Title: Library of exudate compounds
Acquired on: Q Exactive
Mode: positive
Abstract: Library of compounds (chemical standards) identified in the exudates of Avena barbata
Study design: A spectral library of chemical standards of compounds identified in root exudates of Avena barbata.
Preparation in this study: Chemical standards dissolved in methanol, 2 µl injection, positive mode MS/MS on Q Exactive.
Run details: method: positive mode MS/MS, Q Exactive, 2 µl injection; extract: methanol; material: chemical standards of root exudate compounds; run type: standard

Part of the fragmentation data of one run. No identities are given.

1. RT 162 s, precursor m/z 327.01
mass: 98.9849 174.9928 251.0009
abundance: 100 57 22

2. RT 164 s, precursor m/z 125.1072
mass: 125.1078 111.0212 56.0504 69.0457
abundance: 100 33 2 2

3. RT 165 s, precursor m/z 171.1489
mass: 171.1497 89.0718 72.0454 83.0866 101.0604
abundance: 100 48 20 6 2

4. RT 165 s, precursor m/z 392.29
mass: 149.0238 167.0344 71.0865 150.0273 57.0709 141.1139 142.1181 168.0378
abundance: 100 31 22 18 11 8 6 5

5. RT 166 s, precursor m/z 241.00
mass: 213.9931 232.0036 223.9775 209.0606 195.1237 89.0604
abundance: 100 66 56 14 8 4

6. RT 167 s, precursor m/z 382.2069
mass: 382.2082 220.1549 364.1975 346.1867 262.1656 221.1581 365.2059 141.1144
abundance: 100 53 29 21 20 3 3 3

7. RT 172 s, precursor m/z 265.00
mass: 241.9881 223.9775 256.0039
abundance: 100 48 34

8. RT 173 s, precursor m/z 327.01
mass: 98.9850 174.9927 251.0007
abundance: 100 60 23

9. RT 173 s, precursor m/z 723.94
mass: 473.9583 696.9281 464.9584 687.9280 697.9237 465.9517 446.9452 474.9536 678.9218 688.9183
abundance: 100 98 85 41 14 10 8 6 6 4

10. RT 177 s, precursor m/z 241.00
mass: 213.9931 232.0038 223.9775 209.0605 195.1231
abundance: 100 57 46 9 5

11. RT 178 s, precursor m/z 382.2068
mass: 382.2083 220.1549 364.1973 346.1869 262.1657 221.1587 141.1139
abundance: 100 47 26 23 17 4 2

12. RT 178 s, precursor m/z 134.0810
mass: 134.0816 116.0712 86.0610 104.0714 57.0346 56.0506 87.0450 88.0224 73.0657 59.0500
abundance: 100 23 13 11 9 7 3 2 2 1

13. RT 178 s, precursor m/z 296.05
mass: 250.9887 184.0199 269.0357 240.0821 88.0766 223.9780 241.9882 219.1852 87.0447 163.1749
abundance: 100 93 69 52 20 8 6 5 4 4

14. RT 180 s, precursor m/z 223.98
mass: 149.0238 177.0554 196.9671 131.0576 59.0501 221.9393 73.0291 160.0590 69.9227
abundance: 100 52 9 6 6 6 6 6 5

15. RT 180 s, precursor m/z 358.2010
mass: 191.1073 358.2023 161.0969 330.9202 192.1106
abundance: 100 42 12 6 6

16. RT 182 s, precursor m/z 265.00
mass: 241.9883 223.9776 256.0040
abundance: 100 49 33

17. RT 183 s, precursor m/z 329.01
mass: 98.9849 174.9928 176.9894 252.9976 251.0011 329.0068
abundance: 100 38 18 14 7 4

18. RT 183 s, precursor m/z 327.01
mass: 98.9850 174.9929 251.0008 327.0086
abundance: 100 72 29 5

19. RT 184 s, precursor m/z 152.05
mass: 152.0478 59.0741 58.0662 89.0606 134.0606 59.0504
abundance: 100 15 12 8 2 1

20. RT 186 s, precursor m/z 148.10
mass: 130.0869 148.0973 121.0290 123.9650 131.0903
abundance: 100 35 17 13 6

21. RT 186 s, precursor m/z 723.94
mass: 696.9293 473.9588 464.9585 687.9289 697.9225 465.9549 446.9473 474.9546 669.9150
abundance: 100 99 87 44 13 12 5 5 5

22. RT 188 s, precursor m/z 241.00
mass: 213.9932 232.0037 223.9776 209.0604 195.1235
abundance: 100 75 50 17 10

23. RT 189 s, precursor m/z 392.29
mass: 149.0239 167.0345 71.0866 150.0273 141.1140 57.0710 142.1181 168.0378
abundance: 100 31 21 18 13 11 11 6

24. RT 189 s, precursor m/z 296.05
mass: 250.9888 184.0199 269.0359 240.0831 223.9777 59.0504 251.1862 88.0768 241.9884
abundance: 100 66 61 32 14 5 5 5 4

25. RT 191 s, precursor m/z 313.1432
mass: 91.0551 149.0239 272.9706 205.0867 92.0585
abundance: 100 56 31 5 4

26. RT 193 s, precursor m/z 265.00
mass: 241.9882 223.9776 256.0040
abundance: 100 46 33

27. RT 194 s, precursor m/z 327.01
mass: 98.9850 174.9928 251.0011 327.0088
abundance: 100 61 24 5

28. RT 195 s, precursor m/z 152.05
mass: 152.0478 59.0741 58.0662 89.0605 59.0502 140.8296 140.0770 124.9263
abundance: 100 14 10 8 1 1 1 1

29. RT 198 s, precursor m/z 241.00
mass: 213.9931 232.0038 223.9776 209.0606 195.1236
abundance: 100 65 42 11 9

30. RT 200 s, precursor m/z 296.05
mass: 250.9888 269.0358 184.0197 240.0829 88.0767 223.9788 87.0448
abundance: 100 54 54 38 11 5 5

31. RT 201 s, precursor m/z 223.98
mass: 149.0238 177.0554 223.9775 150.0266
abundance: 100 35 10 8

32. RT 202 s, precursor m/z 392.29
mass: 149.0239 167.0345 71.0865 150.0273 57.0710 141.1140 142.1181 168.0380
abundance: 100 30 24 17 13 13 8 5

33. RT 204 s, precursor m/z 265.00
mass: 241.9882 223.9775 256.0039
abundance: 100 43 34

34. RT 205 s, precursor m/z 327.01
mass: 98.9850 174.9928 251.0008 327.0087
abundance: 100 74 25 4

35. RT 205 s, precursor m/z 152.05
mass: 152.0478 59.0740 58.0662 89.0606 59.0502 134.0600 111.0675 132.0951 130.0074 53.9782 66.9631 52.9544
abundance: 100 16 12 10 2 1 1 1 1 1 1 1

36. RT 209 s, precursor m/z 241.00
mass: 213.9932 232.0039 223.9777 209.0603 195.1244
abundance: 100 60 53 11 10

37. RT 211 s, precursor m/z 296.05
mass: 250.9885 184.0198 269.0356 240.0820 88.0767 223.9781 241.9881 59.0503
abundance: 100 73 50 31 17 12 7 4

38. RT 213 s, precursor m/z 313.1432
mass: 91.0551 149.0239 272.9707 92.0584
abundance: 100 57 31 5

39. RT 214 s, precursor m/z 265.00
mass: 241.9881 223.9774 256.0038
abundance: 100 48 33

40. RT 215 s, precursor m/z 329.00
mass: 98.9850 174.9929 176.9899 252.9982 251.0016
abundance: 100 37 21 12 6
